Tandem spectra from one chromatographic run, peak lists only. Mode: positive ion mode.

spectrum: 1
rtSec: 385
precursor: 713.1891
mz_array: [149.058, 231.060, 285.066, 337.102, 338.113, 371.078, 389.088, 390.097, 397.115, 399.073, 400.077, 401.077, 402.052, 411.059, 417.085, 418.089, 419.091, 420.062]
intensity_array: [62, 18, 41, 80, 17, 65, 43, 21, 23, 999, 172, 26, 63, 81, 543, 114, 18, 44]

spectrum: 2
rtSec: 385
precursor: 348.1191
mz_array: [97.103, 105.034, 149.060, 150.062, 163.077, 199.042, 200.043, 225.059, 225.094, 233.060, 251.071, 253.064, 269.086, 275.086, 277.091, 295.100, 296.109, 310.723]
intensity_array: [86, 544, 999, 240, 287, 196, 197, 117, 93, 134, 88, 89, 93, 100, 121, 363, 139, 89]

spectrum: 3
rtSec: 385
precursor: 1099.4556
mz_array: [303.168, 373.071, 473.014, 475.165, 478.269, 491.031, 517.592, 537.282, 538.301, 598.315, 718.359, 778.374, 789.277, 907.214, 958.456, 1039.422, 1095.522, 1099.459]
intensity_array: [34, 31, 73, 41, 41, 96, 34, 31, 28, 70, 30, 31, 27, 27, 28, 46, 35, 999]

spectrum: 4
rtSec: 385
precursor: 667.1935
mz_array: [227.125, 247.087, 269.124, 337.103, 351.121, 352.131, 353.078, 354.080, 355.078, 356.073, 356.105, 369.193, 373.223, 374.230, 391.234, 663.425, 664.422, 665.441]
intensity_array: [31, 27, 28, 163, 126, 48, 999, 165, 132, 30, 31, 43, 209, 46, 121, 33, 63, 50]

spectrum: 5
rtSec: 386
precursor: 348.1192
mz_array: [105.033, 106.035, 145.110, 149.059, 150.062, 163.072, 173.129, 199.046, 201.051, 202.042, 225.061, 226.064, 247.011, 251.075, 269.082, 270.086, 289.222, 295.099]
intensity_array: [493, 98, 67, 999, 68, 142, 66, 217, 110, 70, 85, 123, 76, 85, 125, 75, 66, 70]

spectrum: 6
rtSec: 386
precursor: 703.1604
mz_array: [149.057, 177.111, 184.073, 267.051, 337.102, 371.082, 389.046, 389.111, 389.186, 390.047, 391.042, 407.054, 408.060, 409.053, 410.056, 411.055, 425.075, 427.058]
intensity_array: [57, 26, 34, 44, 22, 27, 316, 23, 36, 34, 123, 999, 231, 256, 61, 29, 29, 25]

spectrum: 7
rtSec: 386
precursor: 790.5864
mz_array: [117.092, 149.058, 175.131, 233.177, 337.101, 338.108, 381.123, 407.296, 419.247, 435.050, 452.210, 475.108, 486.087, 496.007, 559.160, 626.331, 774.555, 790.596]
intensity_array: [999, 145, 397, 207, 154, 150, 97, 133, 130, 129, 98, 190, 110, 108, 99, 98, 113, 205]

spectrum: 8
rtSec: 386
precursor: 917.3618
mz_array: [135.081, 425.333, 435.060, 436.046, 453.064, 479.249, 602.946, 603.244, 604.247, 605.240, 606.248, 621.256, 622.257, 623.256, 624.255, 627.061, 647.292, 653.358]
intensity_array: [31, 30, 44, 39, 58, 33, 38, 657, 284, 160, 49, 999, 470, 252, 49, 54, 35, 42]

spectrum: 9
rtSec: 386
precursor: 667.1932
mz_array: [149.059, 337.103, 338.112, 351.081, 351.119, 351.213, 353.078, 354.082, 355.075, 355.213, 356.078, 371.212, 373.226, 374.233, 391.235, 392.238, 664.431, 665.449]
intensity_array: [56, 699, 99, 63, 165, 35, 999, 192, 77, 37, 29, 41, 111, 31, 86, 23, 26, 62]

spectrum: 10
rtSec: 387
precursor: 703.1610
mz_array: [89.058, 105.034, 149.061, 177.111, 184.071, 215.019, 267.053, 285.062, 371.077, 387.216, 389.045, 390.049, 391.041, 407.055, 408.057, 409.053, 410.056, 425.067]
intensity_array: [14, 16, 46, 18, 42, 20, 21, 50, 23, 19, 322, 58, 119, 999, 181, 345, 54, 32]

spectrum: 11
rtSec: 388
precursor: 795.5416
mz_array: [219.119, 221.138, 334.092, 337.108, 352.012, 353.201, 387.231, 391.107, 394.081, 421.188, 468.240, 481.193, 482.210, 482.279, 626.837, 692.884, 793.947, 795.543]
intensity_array: [24, 28, 32, 87, 27, 37, 27, 25, 26, 35, 26, 81, 53, 25, 25, 29, 30, 999]

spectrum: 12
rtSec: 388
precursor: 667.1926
mz_array: [149.059, 334.094, 337.103, 338.107, 339.113, 351.083, 351.123, 351.178, 352.088, 353.077, 354.082, 355.079, 369.195, 371.204, 373.224, 389.220, 391.231, 665.443]
intensity_array: [24, 23, 999, 210, 49, 42, 78, 20, 24, 636, 97, 76, 35, 27, 102, 18, 19, 99]

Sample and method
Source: Homo sapiens
Acquired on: maXis
Study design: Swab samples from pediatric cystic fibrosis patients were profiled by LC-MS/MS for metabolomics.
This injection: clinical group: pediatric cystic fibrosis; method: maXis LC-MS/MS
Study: Pediatric CF samples
Repository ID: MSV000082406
